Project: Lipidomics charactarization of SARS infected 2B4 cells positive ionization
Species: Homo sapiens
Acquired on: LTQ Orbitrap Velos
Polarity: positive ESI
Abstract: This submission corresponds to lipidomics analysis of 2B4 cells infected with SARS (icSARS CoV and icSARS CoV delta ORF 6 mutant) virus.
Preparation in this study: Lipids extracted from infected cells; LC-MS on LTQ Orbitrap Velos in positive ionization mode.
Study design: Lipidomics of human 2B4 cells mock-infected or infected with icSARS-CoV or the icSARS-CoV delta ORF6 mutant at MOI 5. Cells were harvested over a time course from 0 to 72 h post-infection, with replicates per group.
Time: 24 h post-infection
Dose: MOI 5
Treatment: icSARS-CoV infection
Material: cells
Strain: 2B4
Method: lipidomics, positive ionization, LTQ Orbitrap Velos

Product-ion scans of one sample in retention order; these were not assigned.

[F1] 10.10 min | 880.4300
- 411.311 (25)
- 415.261 (24)
- 433.282 (28)
- 450.224 (259)
- 529.352 (22)
- 545.322 (25)
- 547.494 (31)
- 555.337 (20)
- 578.514 (43)
- 619.538 (22)
- 620.656 (31)
- 665.281 (1000)
- 666.357 (29)
- 695.708 (87)
- 711.354 (53)
- 739.786 (23)
- 745.926 (29)
- 750.612 (76)
- 773.730 (29)
- 774.479 (29)
- 775.370 (22)
- 785.619 (29)
- 793.588 (20)
- 808.563 (41)
- 810.460 (22)
- 820.578 (40)
- 827.489 (55)
- 834.329 (37)
- 836.399 (81)
- 837.469 (37)
- 845.399 (347)
- 849.367 (25)
- 862.469 (297)
- 863.460 (308)
- 868.266 (32)
- 871.585 (43)

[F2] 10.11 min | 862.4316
- 282.970 (93)
- 283.895 (49)
- 481.166 (66)
- 538.035 (72)
- 547.223 (67)
- 578.333 (49)
- 601.812 (74)
- 602.594 (104)
- 651.532 (463)
- 655.350 (58)
- 663.367 (54)
- 677.579 (708)
- 695.425 (454)
- 729.399 (76)
- 761.228 (90)
- 763.137 (132)
- 764.661 (58)
- 769.282 (48)
- 771.345 (62)
- 775.596 (66)
- 788.955 (49)
- 802.565 (143)
- 806.333 (69)
- 809.324 (106)
- 816.354 (48)
- 818.083 (93)
- 819.428 (56)
- 820.224 (52)
- 824.324 (49)
- 826.364 (89)
- 827.401 (1000)
- 830.407 (64)
- 834.304 (49)
- 835.458 (82)
- 844.448 (950)
- 845.494 (433)

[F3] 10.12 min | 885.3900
- 282.990 (176)
- 453.231 (722)
- 454.215 (1000)
- 455.216 (626)
- 603.630 (65)
- 623.504 (24)
- 624.584 (29)
- 625.616 (476)
- 643.630 (20)
- 841.535 (30)
- 849.795 (20)
- 850.487 (38)
- 867.425 (103)
- 868.462 (49)

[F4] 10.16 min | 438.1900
- 210.163 (55)
- 211.170 (49)
- 228.194 (57)
- 229.047 (31)
- 235.130 (213)
- 323.233 (47)
- 337.252 (41)
- 339.228 (66)
- 344.103 (36)
- 345.091 (52)
- 349.183 (92)
- 363.174 (44)
- 364.296 (71)
- 365.212 (39)
- 366.193 (53)
- 367.223 (148)
- 368.178 (51)
- 377.195 (44)
- 378.201 (49)
- 381.193 (41)
- 382.145 (127)
- 391.217 (62)
- 392.249 (142)
- 393.180 (43)
- 394.200 (85)
- 395.396 (54)
- 401.231 (34)
- 402.376 (125)
- 403.184 (161)
- 406.115 (33)
- 410.176 (81)
- 418.685 (30)
- 419.334 (353)
- 420.253 (1000)
- 421.216 (946)
- 429.370 (32)

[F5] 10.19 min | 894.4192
- 309.201 (79)
- 463.229 (76)
- 464.272 (155)
- 561.222 (124)
- 568.081 (71)
- 579.377 (116)
- 583.224 (89)
- 600.243 (76)
- 611.646 (230)
- 612.567 (290)
- 633.525 (144)
- 634.563 (134)
- 689.350 (75)
- 704.621 (90)
- 707.331 (78)
- 709.508 (154)
- 743.382 (73)
- 749.444 (71)
- 759.311 (289)
- 760.418 (237)
- 794.635 (79)
- 800.110 (149)
- 803.284 (109)
- 818.331 (88)
- 831.388 (148)
- 834.620 (105)
- 838.400 (132)
- 841.438 (286)
- 845.337 (94)
- 848.389 (172)
- 850.361 (123)
- 851.253 (80)
- 859.470 (400)
- 866.231 (148)
- 876.409 (760)
- 877.445 (1000)

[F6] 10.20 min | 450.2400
- 298.161 (26)
- 299.155 (44)
- 316.124 (21)
- 380.257 (23)
- 383.181 (156)
- 393.177 (26)
- 394.090 (75)
- 415.187 (63)
- 431.199 (26)
- 432.266 (198)
- 433.161 (1000)

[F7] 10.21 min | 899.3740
- 282.954 (87)
- 453.262 (474)
- 454.376 (56)
- 469.227 (85)
- 487.417 (42)
- 544.535 (40)
- 601.262 (136)
- 613.163 (48)
- 619.265 (127)
- 623.378 (57)
- 639.589 (316)
- 645.438 (43)
- 713.524 (58)
- 714.696 (99)
- 749.515 (51)
- 752.829 (63)
- 769.555 (50)
- 780.362 (52)
- 783.564 (39)
- 785.392 (99)
- 797.403 (53)
- 805.267 (81)
- 820.188 (46)
- 836.564 (74)
- 839.496 (86)
- 843.283 (96)
- 853.450 (64)
- 855.529 (120)
- 856.356 (67)
- 863.478 (161)
- 864.542 (136)
- 866.981 (45)
- 869.653 (90)
- 871.545 (45)
- 881.404 (1000)
- 882.524 (363)

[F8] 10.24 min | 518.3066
- 113.082 (33)
- 173.021 (29)
- 184.043 (39)
- 297.175 (79)
- 371.165 (24)
- 377.243 (27)
- 407.207 (23)
- 413.171 (33)
- 424.187 (35)
- 425.233 (25)
- 431.324 (89)
- 442.139 (62)
- 443.284 (28)
- 445.127 (49)
- 455.173 (26)
- 458.295 (49)
- 461.196 (45)
- 462.274 (63)
- 465.183 (125)
- 471.302 (25)
- 472.223 (61)
- 474.276 (50)
- 475.193 (24)
- 481.413 (29)
- 482.284 (48)
- 483.272 (756)
- 486.100 (27)
- 487.371 (46)
- 488.304 (38)
- 490.256 (30)
- 491.368 (24)
- 499.446 (75)
- 500.269 (569)
- 501.274 (1000)
- 508.614 (24)
- 509.566 (59)

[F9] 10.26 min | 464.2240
- 213.012 (58)
- 247.050 (127)
- 251.139 (57)
- 259.228 (53)
- 297.144 (120)
- 313.233 (25)
- 314.173 (41)
- 319.127 (30)
- 339.139 (32)
- 353.062 (1000)
- 370.166 (26)
- 375.162 (25)
- 387.203 (25)
- 391.104 (38)
- 393.203 (49)
- 394.317 (60)
- 401.272 (62)
- 404.102 (65)
- 408.182 (127)
- 415.468 (30)
- 417.238 (25)
- 418.275 (73)
- 420.220 (109)
- 421.207 (28)
- 422.455 (36)
- 428.307 (58)
- 429.197 (490)
- 432.130 (24)
- 433.040 (26)
- 436.251 (37)
- 445.247 (35)
- 446.212 (568)
- 447.210 (903)
- 448.235 (31)
- 455.170 (52)
- 455.998 (57)

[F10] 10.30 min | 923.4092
- 284.018 (70)
- 296.995 (100)
- 388.229 (59)
- 451.281 (72)
- 453.266 (73)
- 481.390 (60)
- 490.069 (59)
- 493.210 (59)
- 529.363 (80)
- 551.525 (62)
- 627.513 (130)
- 640.695 (124)
- 649.657 (190)
- 657.208 (92)
- 663.531 (717)
- 681.632 (161)
- 738.558 (60)
- 773.292 (109)
- 774.462 (101)
- 775.343 (147)
- 787.694 (66)
- 813.274 (59)
- 861.367 (89)
- 869.437 (68)
- 875.331 (64)
- 877.457 (90)
- 879.433 (196)
- 880.356 (72)
- 881.451 (57)
- 887.526 (61)
- 888.405 (95)
- 891.360 (57)
- 893.600 (64)
- 905.460 (1000)
- 906.726 (283)
- 914.696 (102)

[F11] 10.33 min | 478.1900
- 119.042 (739)
- 120.034 (406)
- 121.027 (88)
- 133.002 (61)
- 134.990 (44)
- 221.075 (41)
- 223.112 (56)
- 225.127 (43)
- 251.103 (160)
- 252.108 (112)
- 253.181 (178)
- 267.109 (67)
- 268.106 (52)
- 269.122 (87)
- 279.148 (77)
- 280.077 (91)
- 281.116 (152)
- 297.115 (43)
- 328.150 (67)
- 340.189 (43)
- 344.166 (56)
- 357.069 (97)
- 358.094 (168)
- 413.223 (43)
- 414.287 (48)
- 415.180 (312)
- 422.165 (58)
- 430.182 (70)
- 431.326 (63)
- 432.219 (1000)
- 442.318 (43)
- 443.238 (60)
- 460.215 (531)
- 461.215 (514)
- 469.899 (54)
- 478.185 (103)

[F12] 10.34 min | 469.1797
- 133.018 (46)
- 173.049 (40)
- 185.020 (40)
- 226.158 (35)
- 243.181 (49)
- 297.149 (23)
- 319.077 (1000)
- 321.106 (253)
- 333.127 (80)
- 335.190 (38)
- 369.113 (24)
- 375.129 (29)
- 385.220 (21)
- 395.203 (47)
- 399.161 (27)
- 409.065 (56)
- 413.217 (40)
- 423.217 (52)
- 425.197 (24)
- 433.304 (51)
- 434.281 (21)
- 439.138 (64)
- 441.199 (57)
- 450.340 (44)
- 451.225 (479)
- 452.226 (80)
- 460.742 (35)
- 469.183 (798)

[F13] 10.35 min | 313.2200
- 95.085 (40)
- 109.100 (40)
- 111.043 (22)
- 123.043 (26)
- 123.116 (29)
- 129.054 (21)
- 133.064 (49)
- 135.080 (59)
- 149.059 (1000)
- 165.053 (137)
- 166.057 (153)
- 167.069 (152)
- 175.110 (23)
- 183.065 (37)
- 184.067 (37)
- 209.152 (24)
- 215.080 (58)
- 231.076 (38)
- 243.074 (201)
- 250.188 (25)
- 253.120 (34)
- 253.156 (47)
- 255.137 (27)
- 257.094 (58)
- 257.245 (24)
- 267.136 (38)
- 267.172 (81)
- 268.197 (122)
- 269.148 (21)
- 271.130 (39)
- 271.167 (30)
- 277.157 (74)
- 278.182 (31)
- 285.181 (25)
- 295.130 (77)
- 295.167 (416)

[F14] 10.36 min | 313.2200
- 149.016 (402)
- 165.076 (37)
- 165.997 (40)
- 167.039 (109)
- 182.988 (187)
- 184.019 (193)
- 207.200 (30)
- 225.143 (60)
- 239.019 (408)
- 240.077 (1000)
- 243.022 (50)
- 249.111 (22)
- 253.055 (36)
- 255.144 (25)
- 257.094 (90)
- 267.138 (112)
- 268.167 (92)
- 269.167 (35)
- 271.128 (26)
- 277.138 (64)
- 278.157 (87)
- 285.129 (43)
- 295.138 (826)
- 296.139 (394)

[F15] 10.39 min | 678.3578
- 117.952 (60)
- 133.085 (241)
- 166.060 (66)
- 184.072 (1000)
- 230.765 (65)
- 260.098 (60)
- 287.693 (63)
- 291.231 (169)
- 300.823 (57)
- 573.373 (53)
- 587.945 (70)

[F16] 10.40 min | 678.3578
- 183.987 (91)
- 493.269 (171)
- 643.354 (55)
- 660.370 (156)
- 661.398 (1000)
- 662.114 (30)

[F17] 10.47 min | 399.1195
- 119.023 (1000)
- 120.011 (512)
- 121.007 (92)
- 132.982 (126)
- 187.054 (48)
- 198.960 (40)
- 203.054 (30)
- 213.012 (175)
- 219.019 (40)
- 225.057 (33)
- 248.068 (39)
- 249.060 (288)
- 263.075 (65)
- 264.075 (109)
- 265.062 (72)
- 279.156 (30)
- 283.096 (67)
- 284.104 (72)
- 285.091 (268)
- 287.060 (32)
- 293.117 (44)
- 297.107 (112)
- 299.102 (211)
- 327.132 (30)
- 328.142 (56)
- 329.103 (223)
- 339.127 (38)
- 343.171 (37)
- 353.180 (95)
- 355.166 (45)
- 363.153 (120)
- 369.217 (42)
- 371.239 (54)
- 380.177 (41)
- 381.161 (738)
- 382.198 (118)

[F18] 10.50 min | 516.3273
- 138.051 (51)
- 293.164 (77)
- 322.199 (35)
- 373.201 (22)
- 375.212 (115)
- 410.331 (25)
- 415.143 (108)
- 423.145 (30)
- 440.235 (25)
- 441.335 (21)
- 445.356 (25)
- 453.220 (23)
- 456.202 (30)
- 460.188 (56)
- 470.227 (82)
- 480.505 (53)
- 481.289 (226)
- 486.266 (111)
- 488.195 (22)
- 498.310 (325)
- 499.248 (1000)

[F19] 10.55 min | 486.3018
- 119.084 (34)
- 177.092 (54)
- 195.193 (43)
- 237.210 (91)
- 238.130 (74)
- 249.099 (53)
- 250.090 (43)
- 292.309 (47)
- 319.213 (91)
- 336.166 (62)
- 337.189 (42)
- 338.137 (72)
- 352.182 (45)
- 359.224 (75)
- 360.217 (139)
- 397.290 (50)
- 398.202 (37)
- 410.111 (32)
- 413.253 (119)
- 415.347 (29)
- 416.228 (43)
- 417.192 (31)
- 418.185 (35)
- 426.233 (80)
- 430.178 (46)
- 440.286 (69)
- 441.118 (44)
- 442.142 (63)
- 450.190 (75)
- 451.223 (458)
- 456.370 (41)
- 458.282 (43)
- 468.212 (624)
- 469.228 (1000)
- 470.229 (43)
- 477.580 (76)

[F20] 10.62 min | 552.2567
- 119.937 (149)
- 137.986 (500)
- 415.202 (98)
- 418.206 (23)
- 479.275 (40)
- 516.263 (125)
- 517.331 (24)
- 534.245 (1000)
- 535.331 (130)
- 543.390 (33)

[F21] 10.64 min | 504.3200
- 295.158 (25)
- 363.241 (25)
- 398.145 (20)
- 413.234 (24)
- 415.206 (266)
- 416.493 (23)
- 417.307 (21)
- 419.261 (55)
- 429.372 (21)
- 430.224 (71)
- 444.244 (27)
- 448.288 (24)
- 458.273 (46)
- 459.298 (67)
- 468.400 (21)
- 469.244 (250)
- 486.240 (171)
- 487.281 (1000)

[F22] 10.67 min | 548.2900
- 221.132 (22)
- 363.318 (20)
- 381.235 (23)
- 396.291 (31)
- 407.205 (37)
- 414.225 (42)
- 415.241 (28)
- 416.236 (20)
- 419.293 (23)
- 429.294 (20)
- 432.228 (24)
- 434.279 (28)
- 435.259 (178)
- 443.325 (27)
- 445.246 (67)
- 454.177 (52)
- 461.003 (102)
- 462.191 (29)
- 475.357 (56)
- 476.313 (22)
- 488.328 (60)
- 492.297 (44)
- 502.283 (32)
- 504.229 (23)
- 512.195 (57)
- 513.322 (165)
- 518.290 (39)
- 530.302 (495)
- 531.283 (1000)
- 531.958 (117)
- 539.573 (47)
- 548.286 (206)

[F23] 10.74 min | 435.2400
- 155.009 (43)
- 171.101 (155)
- 209.060 (218)
- 210.059 (288)
- 211.036 (203)
- 225.120 (97)
- 226.206 (32)
- 249.051 (30)
- 265.097 (81)
- 266.105 (104)
- 267.145 (145)
- 269.113 (123)
- 287.122 (412)
- 299.154 (35)
- 317.097 (107)
- 319.056 (54)
- 320.840 (56)
- 323.029 (110)
- 324.175 (64)
- 324.967 (35)
- 361.129 (29)
- 363.173 (92)
- 365.194 (78)
- 367.435 (98)
- 368.152 (54)
- 375.115 (154)
- 379.139 (282)
- 389.201 (135)
- 391.203 (33)
- 393.215 (34)
- 399.173 (99)
- 400.195 (40)
- 407.285 (48)
- 416.373 (42)
- 417.252 (753)
- 418.198 (1000)

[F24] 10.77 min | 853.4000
- 437.178 (662)
- 438.176 (1000)
- 439.180 (741)
- 653.643 (20)
- 654.613 (62)
- 835.371 (42)
- 836.427 (47)

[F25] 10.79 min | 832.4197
- 184.056 (126)
- 207.946 (64)
- 283.025 (51)
- 295.226 (97)
- 339.157 (71)
- 341.121 (51)
- 354.991 (124)
- 417.168 (72)
- 418.255 (145)
- 437.214 (71)
- 489.133 (50)
- 587.355 (53)
- 629.673 (55)
- 633.575 (215)
- 647.619 (1000)
- 669.413 (59)
- 703.236 (51)
- 714.431 (52)
- 723.390 (104)
- 727.457 (61)
- 741.460 (80)
- 745.516 (476)
- 751.416 (132)
- 769.392 (102)
- 772.582 (79)
- 776.603 (73)
- 779.482 (161)
- 780.445 (112)
- 786.437 (67)
- 789.470 (88)
- 797.463 (492)
- 798.315 (79)
- 802.404 (87)
- 814.473 (517)
- 815.399 (767)
- 816.335 (74)

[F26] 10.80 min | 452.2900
- 303.067 (21)
- 319.111 (58)
- 381.236 (46)
- 395.245 (44)
- 396.230 (39)
- 408.277 (20)
- 417.274 (27)
- 433.266 (33)
- 434.264 (274)
- 435.250 (1000)

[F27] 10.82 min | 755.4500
- 184.107 (78)
- 233.192 (48)
- 293.301 (57)
- 340.243 (125)
- 341.219 (248)
- 437.296 (48)
- 453.354 (117)
- 529.336 (69)
- 570.520 (86)
- 601.552 (105)
- 614.522 (60)
- 621.267 (149)
- 622.183 (65)
- 634.735 (51)
- 649.275 (54)
- 650.466 (63)
- 657.411 (100)
- 660.590 (69)
- 661.279 (93)
- 670.794 (63)
- 679.353 (112)
- 681.491 (49)
- 682.402 (59)
- 693.717 (91)
- 695.422 (320)
- 696.517 (144)
- 699.333 (130)
- 702.480 (79)
- 709.313 (206)
- 711.440 (101)
- 719.369 (125)
- 720.399 (302)
- 725.411 (74)
- 737.330 (888)
- 738.356 (1000)
- 739.426 (55)

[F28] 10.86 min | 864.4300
- 307.015 (39)
- 437.369 (47)
- 443.231 (36)
- 450.221 (68)
- 453.280 (53)
- 461.980 (40)
- 549.284 (41)
- 584.188 (38)
- 595.050 (35)
- 604.019 (49)
- 604.727 (58)
- 627.567 (38)
- 653.525 (881)
- 670.886 (57)
- 679.569 (680)
- 680.347 (63)
- 707.308 (36)
- 717.294 (44)
- 736.340 (51)
- 766.607 (62)
- 779.591 (35)
- 793.304 (70)
- 804.387 (55)
- 807.126 (37)
- 808.463 (142)
- 820.543 (103)
- 821.538 (36)
- 829.380 (307)
- 830.038 (46)
- 832.648 (36)
- 834.093 (53)
- 836.281 (46)
- 846.364 (472)
- 847.529 (1000)
- 854.939 (35)
- 864.435 (566)

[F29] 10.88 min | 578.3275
- 209.037 (23)
- 265.199 (46)
- 393.177 (34)
- 543.292 (1000)
- 561.336 (155)
- 578.333 (95)

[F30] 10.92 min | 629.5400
- 144.988 (25)
- 161.145 (25)
- 163.084 (41)
- 173.089 (24)
- 175.102 (42)
- 185.078 (22)
- 187.114 (22)
- 189.102 (32)
- 201.110 (33)
- 203.127 (44)
- 204.149 (24)
- 215.137 (23)
- 267.195 (67)
- 269.169 (35)
- 270.214 (50)
- 271.197 (100)
- 289.212 (85)
- 327.212 (37)
- 339.358 (22)
- 341.278 (1000)
- 342.281 (722)
- 343.274 (411)
- 344.399 (23)
- 345.239 (284)
- 346.309 (27)
- 555.515 (48)
- 573.388 (41)
- 586.712 (29)
- 594.288 (21)
- 609.634 (26)
- 611.427 (101)
- 612.221 (246)
- 613.178 (31)
- 629.546 (437)

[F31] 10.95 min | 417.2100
- 119.085 (1000)
- 120.088 (622)
- 121.091 (175)

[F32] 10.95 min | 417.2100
- 91.064 (37)
- 119.057 (1000)
- 120.060 (724)
- 121.080 (198)
- 127.000 (67)
- 128.000 (43)
- 129.020 (22)
- 133.020 (45)
- 134.018 (38)
- 248.088 (27)
- 249.088 (25)
- 277.161 (21)
- 278.120 (47)
- 279.086 (79)
- 280.100 (26)
- 281.129 (31)
- 295.110 (47)
- 296.099 (187)
- 297.114 (248)
- 399.212 (33)

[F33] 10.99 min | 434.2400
- 209.147 (68)
- 210.093 (62)
- 265.240 (23)
- 266.173 (43)
- 300.147 (30)
- 323.127 (311)
- 359.161 (49)
- 379.197 (47)
- 399.253 (42)
- 403.135 (119)
- 416.207 (157)
- 417.224 (1000)
- 418.203 (21)

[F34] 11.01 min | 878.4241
- 251.937 (344)
- 302.154 (386)
- 322.858 (402)
- 327.288 (215)
- 372.203 (122)
- 413.131 (229)
- 464.253 (630)
- 476.458 (157)
- 505.081 (151)
- 555.326 (186)
- 606.167 (278)
- 612.899 (847)
- 615.491 (242)
- 629.076 (256)
- 667.783 (160)
- 679.525 (299)
- 693.672 (538)
- 698.374 (530)
- 714.680 (347)
- 720.511 (288)
- 725.418 (128)
- 727.659 (274)
- 742.353 (146)
- 743.300 (383)
- 764.626 (195)
- 791.430 (225)
- 801.780 (355)
- 807.103 (367)
- 815.382 (254)
- 818.766 (601)
- 832.462 (581)
- 834.560 (296)
- 842.296 (244)
- 843.431 (927)
- 860.475 (1000)
- 861.473 (493)

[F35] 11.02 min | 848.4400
- 221.999 (212)
- 295.095 (100)
- 415.236 (403)
- 416.213 (798)
- 417.212 (395)
- 432.262 (218)
- 433.325 (716)
- 434.270 (482)
- 515.573 (97)
- 564.376 (97)
- 588.476 (137)
- 627.598 (133)
- 629.299 (169)
- 649.621 (1000)
- 662.476 (140)
- 663.699 (509)
- 667.326 (106)
- 698.423 (141)
- 707.496 (132)
- 713.209 (221)
- 735.301 (122)
- 746.286 (195)
- 747.608 (982)
- 750.899 (145)
- 757.500 (116)
- 764.330 (94)
- 767.357 (163)
- 772.510 (96)
- 775.422 (111)
- 804.817 (200)
- 813.551 (493)
- 819.331 (97)
- 829.431 (105)
- 830.458 (868)
- 831.436 (868)
- 841.771 (118)

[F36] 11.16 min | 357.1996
- 119.039 (51)
- 126.090 (115)
- 133.033 (33)
- 161.031 (41)
- 167.148 (31)
- 177.096 (46)
- 184.083 (811)
- 185.005 (46)
- 195.079 (788)
- 195.911 (30)
- 213.065 (1000)
- 213.876 (30)
- 223.076 (190)
- 225.145 (42)
- 238.080 (151)
- 240.150 (50)
- 241.101 (89)
- 251.082 (44)
- 257.178 (28)
- 265.323 (30)
- 266.088 (785)
- 269.087 (148)
- 283.224 (38)
- 284.154 (99)
- 293.235 (27)
- 294.198 (27)
- 297.108 (69)
- 301.179 (99)
- 311.170 (94)
- 313.172 (40)
- 315.081 (38)
- 321.288 (122)
- 322.162 (68)
- 329.169 (57)
- 339.164 (703)
- 340.171 (73)

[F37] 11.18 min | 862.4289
- 281.158 (51)
- 341.365 (47)
- 431.205 (47)
- 453.407 (45)
- 524.415 (65)
- 544.503 (99)
- 553.290 (66)
- 574.433 (82)
- 651.580 (556)
- 655.686 (44)
- 656.443 (44)
- 659.579 (72)
- 670.149 (67)
- 672.221 (44)
- 675.806 (51)
- 676.524 (68)
- 677.671 (1000)
- 696.259 (53)
- 715.432 (46)
- 728.641 (81)
- 745.198 (68)
- 746.278 (78)
- 764.740 (110)
- 768.188 (62)
- 774.662 (44)
- 775.641 (312)
- 785.626 (80)
- 791.353 (45)
- 800.280 (53)
- 803.185 (64)
- 804.709 (44)
- 827.339 (413)
- 830.725 (87)
- 832.568 (44)
- 844.470 (283)
- 845.634 (51)

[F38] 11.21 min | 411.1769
- 105.029 (28)
- 110.987 (99)
- 119.015 (21)
- 132.984 (1000)
- 201.023 (22)
- 215.037 (42)
- 243.033 (311)
- 261.035 (366)
- 277.052 (105)
- 365.180 (34)
- 375.235 (36)
- 392.320 (55)
- 393.206 (269)
- 394.188 (42)

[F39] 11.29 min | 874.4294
- 282.965 (62)
- 435.250 (36)
- 437.227 (49)
- 479.297 (45)
- 553.441 (44)
- 559.305 (42)
- 569.310 (138)
- 606.418 (34)
- 607.314 (88)
- 614.534 (169)
- 653.545 (33)
- 675.568 (76)
- 689.503 (461)
- 723.380 (52)
- 740.297 (192)
- 741.298 (1000)
- 742.251 (49)
- 765.429 (33)
- 773.557 (158)
- 780.345 (32)
- 783.438 (41)
- 786.387 (34)
- 787.458 (101)
- 793.488 (47)
- 798.375 (35)
- 811.470 (34)
- 818.454 (42)
- 821.431 (58)
- 828.423 (40)
- 830.472 (62)
- 838.538 (33)
- 839.394 (166)
- 847.529 (35)
- 855.828 (40)
- 856.516 (334)
- 857.299 (504)

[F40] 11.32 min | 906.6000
- 302.110 (149)
- 515.342 (93)
- 516.294 (113)
- 604.611 (97)
- 605.601 (1000)
- 623.035 (126)
- 624.529 (97)
- 626.193 (148)
- 645.555 (144)
- 646.513 (230)
- 649.591 (98)
- 721.121 (99)
- 725.109 (113)
- 734.269 (98)
- 739.351 (89)
- 747.324 (90)
- 788.286 (99)
- 804.254 (101)
- 808.647 (150)
- 825.239 (111)
- 829.848 (163)
- 832.304 (138)
- 834.575 (159)
- 846.386 (105)
- 850.378 (169)
- 860.289 (238)
- 862.605 (137)
- 863.504 (161)
- 870.657 (126)
- 871.593 (170)
- 874.488 (95)
- 888.472 (963)
- 889.415 (315)
- 890.291 (119)
- 892.043 (155)
- 898.213 (149)
